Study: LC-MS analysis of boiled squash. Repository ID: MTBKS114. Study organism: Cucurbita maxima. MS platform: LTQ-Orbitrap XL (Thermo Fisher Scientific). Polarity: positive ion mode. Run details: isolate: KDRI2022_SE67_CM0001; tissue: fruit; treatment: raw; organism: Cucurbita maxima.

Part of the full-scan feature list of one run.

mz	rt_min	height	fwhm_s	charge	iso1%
328.160	13.84	3.3e5	14	1	14
282.155	13.84	3.3e5	9	1	10
219.086	13.84	2.9e5	9	1	8
356.191	13.84	1.6e5	14	1	16
760.266	13.84	1.1e5	9	1	34
563.176	13.84	9.4e4	9	1	25
254.123	13.84	7.7e4	9	-	-
219.134	13.87	5.4e5	12	1	9
223.118	13.87	1.9e5	9	-	-
240.144	13.87	1.2e5	9	-	-
293.081	13.87	1.1e5	9	-	-
174.076	13.87	1.0e5	22	-	-
339.087	13.87	7.7e4	9	-	-
153.041	13.90	1.8e5	8	-	-
269.088	13.90	1.3e5	8	-	-
367.211	13.90	1.0e5	8	-	-
540.612	13.93	3.5e5	89	3	79
332.170	13.93	2.0e5	8	1	17
213.091	13.93	1.4e5	7	-	-
590.244	13.93	1.2e5	7	-	-
279.029	13.93	1.1e5	10	-	-
551.351	13.93	1.1e5	32	-	-
429.139	13.93	7.9e4	7	-	-
306.086	13.93	7.8e4	7	-	-
348.129	13.93	7.8e4	10	-	-
183.547	13.93	7.7e4	10	-	-
325.068	13.93	7.5e4	7	-	-
473.123	13.93	7.2e4	7	-	-
696.292	13.96	1.3e5	7	-	-
814.988	13.96	9.0e4	12	1	35
407.152	13.96	8.8e4	7	-	-
679.265	13.96	7.3e4	7	-	-
402.197	13.98	1.2e5	7	-	-
235.175	13.98	1.2e5	19	-	-
295.102	14.01	1.2e5	10	-	-
363.126	14.01	1.0e5	9	1	16
146.081	14.01	8.7e4	19	-	-
386.202	14.04	4.3e5	7	1	16
173.076	14.04	4.1e5	9	2	20
345.144	14.04	2.3e5	7	-	-
150.073	14.04	1.9e5	7	-	-
340.150	14.04	1.0e5	9	1	16
424.102	14.04	8.5e4	9	-	-
341.144	14.04	8.1e4	7	-	-
310.186	14.07	2.3e5	9	1	12
204.027	14.07	1.8e5	87	-	-
443.159	14.10	6.9e5	7	1	17
271.075	14.10	2.3e5	9	1	12
140.034	14.10	1.7e5	9	-	-
354.176	14.10	8.6e4	7	-	-
267.144	14.10	7.9e4	14	-	-
338.181	14.10	7.9e4	12	-	-
444.244	14.16	7.0e5	8	1	18
416.212	14.16	4.3e5	8	1	14
309.118	14.16	1.6e5	8	-	-
421.168	14.16	1.3e5	7	-	-
423.144	14.16	1.1e5	7	-	-
413.144	14.19	6.3e5	8	1	19
560.183	14.19	5.1e5	8	1	19
828.350	14.19	2.4e5	7	1	40
361.160	14.19	8.2e4	8	-	-
377.123	14.21	5.6e5	8	1	20
825.281	14.21	3.4e5	6	1	41
483.108	14.21	2.3e5	8	1	22
435.126	14.21	2.2e5	8	1	19
842.308	14.21	1.8e5	6	1	44
1016.484	14.21	1.4e5	10	2	105
665.255	14.21	1.2e5	6	-	-
261.090	14.21	1.1e5	10	-	-
451.100	14.21	8.5e4	8	-	-
247.129	14.24	7.6e4	8	-	-
298.150	14.27	8.5e4	8	-	-
426.162	14.29	1.8e5	7	-	-
476.176	14.32	3.3e5	7	1	22
443.155	14.32	2.2e5	7	-	-
414.160	14.32	1.0e5	11	1	19
259.129	14.35	9.5e4	8	-	-
224.076	14.35	8.5e4	11	-	-
295.102	14.38	6.2e5	8	1	12
726.339	14.38	4.1e5	6	1	29
377.142	14.38	2.2e5	8	1	14
355.160	14.38	2.0e5	8	1	16
379.118	14.38	1.7e5	8	1	16
259.081	14.38	1.6e5	8	-	-
754.370	14.38	1.5e5	6	-	-
393.115	14.38	1.3e5	8	-	-
987.492	14.38	1.2e5	6	2	88
197.057	14.38	1.1e5	8	-	-
207.050	14.38	1.0e5	11	-	-
344.137	14.38	1.0e5	10	-	-
205.043	14.38	9.8e4	8	-	-
731.294	14.38	8.9e4	6	-	-
370.207	14.38	7.8e4	8	-	-
963.434	14.38	7.6e4	8	1	59
730.191	14.38	7.2e4	8	-	-
534.239	14.40	3.6e5	6	1	22
223.118	14.40	2.0e5	8	-	-
370.172	14.40	1.3e5	8	-	-
235.176	14.40	1.3e5	25	-	-
562.270	14.40	9.7e4	8	-	-
430.228	14.43	1.9e5	8	1	16
310.186	14.43	1.4e5	8	1	11
202.107	14.43	8.6e4	8	-	-
436.218	14.46	6.7e5	8	1	20
261.090	14.46	2.9e5	8	-	-
464.249	14.46	2.6e5	8	1	18
190.107	14.46	1.8e5	8	-	-
250.128	14.46	1.3e5	8	-	-
235.166	14.46	1.1e5	8	-	-
382.171	14.46	1.0e5	8	-	-
181.073	14.46	8.9e4	8	-	-
313.128	14.46	7.3e4	10	-	-
419.191	14.48	2.5e5	8	1	19
221.117	14.48	1.9e5	8	-	-
239.128	14.48	9.6e4	8	-	-
365.155	14.48	8.9e4	10	-	-
441.173	14.48	8.7e4	8	-	-
628.260	14.51	3.5e5	6	1	25
210.071	14.51	1.0e5	10	-	-
330.118	14.51	7.2e4	13	-	-
192.065	14.54	3.8e5	8	1	10
164.071	14.54	3.7e5	6	-	-
419.145	14.54	3.0e5	6	-	-
255.134	14.54	2.8e5	8	1	12
454.134	14.54	1.2e5	6	-	-
279.101	14.54	1.1e5	8	-	-
245.065	14.54	1.0e5	8	-	-
399.186	14.54	8.4e4	10	-	-
227.055	14.54	7.8e4	10	-	-
594.239	14.54	7.6e4	6	-	-
402.197	14.56	1.3e5	10	1	16
397.170	14.56	8.7e4	8	-	-
286.074	14.59	3.7e5	8	1	10
436.181	14.62	1.0e5	8	-	-
206.102	14.62	8.1e4	8	-	-
354.139	14.62	8.1e4	8	-	-
272.095	14.64	8.1e4	8	-	-
541.281	14.67	1.4e5	89	-	-
297.108	14.67	9.9e4	8	-	-
814.988	14.67	9.3e4	25	-	-
816.985	14.67	8.5e4	23	-	-
492.183	14.70	1.6e5	9	-	-
328.139	14.70	1.1e5	18	1	15
166.086	14.73	7.3e5	20	-	-
413.201	14.73	2.5e5	7	1	14
251.034	14.73	8.2e4	29	-	-
470.223	14.76	7.0e5	9	1	19
442.192	14.76	4.2e5	9	1	18
310.186	14.76	2.7e5	9	1	13
415.171	14.76	2.4e5	9	1	20
447.147	14.76	9.0e4	10	-	-
372.186	14.79	6.3e5	8	1	15
400.217	14.79	2.4e5	7	1	16
215.103	14.79	2.0e5	10	1	12
260.160	14.79	2.0e5	10	-	-
346.153	14.79	7.9e4	9	-	-
590.194	14.79	7.6e4	8	-	-
560.183	14.82	2.5e5	8	1	21
474.160	14.82	2.4e5	10	1	20
120.081	14.82	1.9e5	5	-	-
421.113	14.82	1.7e5	7	1	19
403.102	14.82	1.5e5	7	-	-
406.129	14.84	1.6e5	8	-	-
235.175	14.84	1.0e5	22	-	-
218.549	14.84	1.0e5	6	-	-
404.152	14.87	4.5e5	11	1	19
417.126	14.87	1.8e5	10	1	12
355.150	14.87	1.2e5	8	-	-
990.445	14.87	8.1e4	8	1	56
547.250	14.90	6.3e5	9	1	25
384.187	14.90	3.4e5	8	1	18
420.126	14.90	1.6e5	11	1	19
482.202	14.92	1.3e5	8	-	-
167.085	14.95	3.5e5	7	1	13
149.060	14.97	5.7e5	6	1	10
331.165	14.97	3.1e5	7	-	-
432.223	14.97	2.8e5	7	1	18
685.281	14.97	2.4e5	6	1	44
562.249	14.97	1.8e5	9	1	31
486.215	14.97	1.5e5	7	-	-
546.254	14.97	9.1e4	7	-	-
557.158	14.97	9.0e4	7	-	-
458.202	14.97	8.1e4	7	-	-
167.084	15.00	5.0e5	6	1	9
261.087	15.00	3.6e5	10	1	9
460.181	15.00	3.6e5	7	1	19
167.093	15.00	1.6e5	7	-	-
131.049	15.00	1.4e5	7	-	-
1266.776	15.00	9.4e4	7	1	85
282.055	15.00	8.2e4	7	-	-
148.076	15.00	7.7e4	7	-	-
190.107	15.00	7.7e4	9	-	-
556.363	15.00	7.6e4	7	-	-
384.115	15.02	6.7e5	7	1	13
592.239	15.02	2.7e5	6	1	37
510.197	15.02	1.2e5	7	-	-
634.224	15.04	3.0e5	7	1	29
286.074	15.04	2.8e5	9	1	13
311.124	15.04	1.8e5	7	1	27
240.180	15.07	2.4e5	15	1	8
391.139	15.07	1.2e5	7	-	-
312.130	15.07	1.1e5	6	-	-
227.139	15.07	9.2e4	6	-	-
605.303	15.07	8.8e4	9	-	-
444.186	15.07	8.5e4	6	-	-
195.123	15.07	7.9e4	34	-	-
307.092	15.09	4.7e5	6	1	13
469.145	15.09	2.2e5	8	1	19
486.172	15.09	1.7e5	9	1	20
514.203	15.09	8.6e4	9	-	-
231.097	15.12	2.1e5	12	1	10
262.092	15.12	1.3e5	9	-	-
272.095	15.12	1.3e5	8	-	-
355.150	15.15	2.2e5	8	-	-
368.097	15.15	2.0e5	8	1	19
412.146	15.15	1.5e5	8	-	-
307.150	15.15	7.3e4	6	-	-
209.092	15.17	3.6e5	10	1	9
310.186	15.17	1.5e5	8	-	-
399.186	15.17	1.1e5	8	1	14
365.196	15.17	1.0e5	8	1	20
235.186	15.17	1.0e5	11	-	-
456.143	15.20	8.0e4	8	1	21
189.123	15.23	8.3e4	8	-	-
384.186	15.25	2.9e5	6	1	13
356.155	15.25	1.9e5	8	1	12
339.128	15.25	1.6e5	8	-	-
321.118	15.25	1.1e5	8	-	-
235.175	15.25	9.2e4	33	-	-
227.103	15.28	5.1e5	8	1	9
583.288	15.28	2.8e5	8	-	-
272.160	15.28	2.7e5	8	1	11
583.037	15.28	2.6e5	8	2	55
338.108	15.28	1.8e5	8	-	-
321.081	15.28	1.8e5	8	1	14
339.155	15.28	1.7e5	8	-	-
191.121	15.28	1.2e5	220	-	-
777.047	15.28	7.9e4	6	3	99
338.181	15.31	3.4e5	10	1	14
414.197	15.31	1.8e5	13	-	-
546.211	15.31	1.1e5	8	-	-
328.160	15.31	9.3e4	8	-	-
442.228	15.31	8.5e4	10	1	21
403.146	15.31	8.1e4	8	-	-
583.789	15.31	7.7e4	6	-	-
310.149	15.33	1.5e5	10	1	16
293.123	15.33	1.2e5	10	-	-
309.118	15.33	7.5e4	8	-	-
265.176	15.36	4.8e5	11	1	10
220.122	15.36	1.3e5	9	-	-
492.207	15.36	1.3e5	8	1	18
598.234	15.36	7.8e4	8	-	-
221.092	15.39	4.3e5	19	1	10
242.100	15.39	4.0e5	8	1	10
461.210	15.39	2.6e5	8	1	19
290.081	15.39	1.9e5	9	1	9
158.035	15.39	1.5e5	8	-	-
258.074	15.39	9.9e4	8	-	-
463.187	15.39	8.9e4	6	-	-
327.037	15.39	8.4e4	8	-	-
349.160	15.39	7.2e4	9	-	-
144.982	15.44	5.0e5	35	-	-
326.087	15.44	2.0e5	8	1	16
396.151	15.44	1.5e5	8	-	-
247.129	15.44	1.1e5	8	-	-
261.144	15.44	9.8e4	8	-	-
277.118	15.52	1.8e5	16	1	14
132.102	15.57	6.6e5	5	-	-
318.155	15.57	1.7e5	8	1	10
307.102	15.57	1.4e5	8	-	-
370.171	15.57	1.1e5	8	-	-
398.202	15.57	1.0e5	8	-	-
456.143	15.60	1.5e5	9	1	19
378.176	15.60	1.4e5	10	-	-
284.170	15.60	7.3e4	9	-	-
360.132	15.63	3.2e5	7	1	9
267.144	15.63	1.4e5	9	-	-
388.163	15.63	8.1e4	7	-	-
399.186	15.66	1.1e5	14	1	21
281.159	15.66	8.7e4	9	-	-
710.308	15.66	8.5e4	9	-	-
693.281	15.66	8.1e4	9	1	26
1146.754	15.69	5.4e5	137	1	69
424.254	15.69	2.0e5	7	-	-
452.285	15.69	1.8e5	7	1	17
209.154	15.69	1.0e5	7	-	-
179.064	15.69	7.8e4	423	-	-
389.217	15.69	7.3e4	7	-	-
585.193	15.72	1.0e5	9	-	-
149.953	15.72	9.0e4	238	-	-
160.097	15.72	7.7e4	10	-	-
568.166	15.75	1.3e5	9	1	25
189.123	15.75	1.2e5	9	-	-
324.201	15.75	7.7e4	8	-	-
144.982	15.80	5.1e5	30	-	-
674.259	15.80	2.0e5	7	1	30
191.978	15.80	1.1e5	335	-	-
130.008	15.80	8.7e4	179	-	-
410.165	15.83	2.2e5	9	1	18
386.202	15.83	1.7e5	7	1	15
438.197	15.83	1.3e5	9	1	14
224.092	15.83	9.1e4	8	-	-
332.134	15.89	3.7e5	7	1	12
353.134	15.89	2.1e5	9	1	16
360.165	15.89	1.3e5	9	-	-
247.129	15.98	2.4e5	9	-	-
255.134	15.98	1.3e5	11	-	-
456.143	15.98	1.0e5	12	1	22
384.186	16.01	5.6e5	9	1	17
359.112	16.01	2.6e5	9	1	20
412.218	16.01	2.3e5	7	1	16
132.102	16.04	7.0e5	14	-	-
261.144	16.04	1.4e5	9	-	-
458.159	16.04	1.4e5	9	1	21
551.351	16.07	9.6e4	117	-	-
235.175	16.10	1.4e5	23	-	-
548.255	16.12	1.5e5	9	1	19
146.117	16.12	1.4e5	5	-	-
235.186	16.12	1.3e5	41	1	21
132.102	16.15	4.3e5	14	-	-
235.184	16.15	1.8e5	23	1	15
235.176	16.15	1.8e5	33	-	-
234.097	16.15	9.4e4	9	-	-
212.600	16.15	9.2e4	7	-	-
356.155	16.15	8.8e4	7	-	-
146.118	16.18	3.3e5	5	-	-
353.134	16.18	1.6e5	9	1	19
324.201	16.21	8.1e4	9	-	-
590.244	16.21	8.0e4	9	-	-
247.129	16.24	2.2e5	9	1	9
423.129	16.27	6.7e5	9	1	17
441.139	16.27	5.3e5	9	1	21
458.165	16.27	4.5e5	10	1	23
582.239	16.27	1.7e5	8	1	24
486.197	16.27	1.5e5	9	1	18
420.223	16.33	3.9e5	8	1	21
448.254	16.33	3.4e5	8	1	23
284.207	16.33	2.3e5	10	1	11
385.185	16.33	2.1e5	8	1	19
1148.761	16.33	1.4e5	139	-	-
373.127	16.33	1.2e5	8	-	-
442.157	16.33	8.0e4	8	-	-
223.133	16.35	2.9e5	8	1	13
403.196	16.35	2.2e5	8	1	19
307.102	16.38	4.3e5	8	1	13
375.126	16.38	2.4e5	8	1	17
289.092	16.38	2.1e5	7	1	13
353.144	16.38	1.9e5	8	1	12
423.108	16.38	1.7e5	8	1	17
356.155	16.41	1.5e5	8	1	18
400.182	16.41	9.5e4	7	-	-
163.060	16.44	1.7e5	15	-	-
786.165	16.44	1.5e5	8	1	31
348.070	16.44	9.1e4	8	-	-
439.101	16.44	8.3e4	8	-	-
295.102	16.46	5.3e5	8	1	12
237.133	16.46	1.6e5	8	-	-
369.175	16.46	1.6e5	8	-	-
397.170	16.46	1.5e5	8	-	-
259.081	16.46	1.3e5	8	-	-
212.051	16.46	1.0e5	8	-	-
204.065	16.46	1.0e5	8	-	-
407.131	16.46	9.0e4	8	-	-
389.119	16.46	8.7e4	8	-	-
759.326	16.46	8.6e4	8	-	-
266.069	16.46	8.1e4	8	-	-
391.157	16.49	2.4e5	8	1	17
754.370	16.49	2.2e5	8	1	30
442.228	16.49	1.9e5	8	-	-
393.133	16.49	1.7e5	8	1	17
994.499	16.49	9.5e4	8	2	94
977.449	16.49	8.1e4	8	-	-
430.089	16.49	7.8e4	8	-	-
666.279	16.52	1.2e5	7	1	33
298.097	16.52	1.1e5	7	-	-
261.108	16.52	8.9e4	10	-	-
144.982	16.54	4.7e5	30	-	-
253.118	16.54	2.3e5	9	1	12
297.144	16.54	8.8e4	8	-	-
190.979	16.54	8.5e4	403	-	-
683.229	16.54	7.2e4	7	-	-
353.134	16.57	2.6e5	10	1	15
189.980	16.57	2.5e5	1200	-	-
396.186	16.57	1.7e5	7	1	16
590.244	16.60	1.9e5	9	1	29
490.210	16.63	6.2e5	9	1	24
375.144	16.63	9.5e4	7	-	-
132.102	16.69	6.5e5	36	-	-
361.128	16.69	1.8e5	9	1	22
442.207	16.69	1.3e5	9	1	21
397.149	16.69	1.2e5	9	1	25
306.064	16.69	8.1e4	11	-	-
419.131	16.69	7.3e4	9	-	-
324.201	16.72	8.1e4	9	-	-
484.239	16.72	7.5e4	9	-	-
199.029	16.75	1.2e5	344	-	-
261.144	16.75	1.1e5	9	-	-
469.145	16.75	9.6e4	9	-	-
398.181	16.75	9.2e4	9	-	-
235.175	16.78	1.1e5	47	-	-
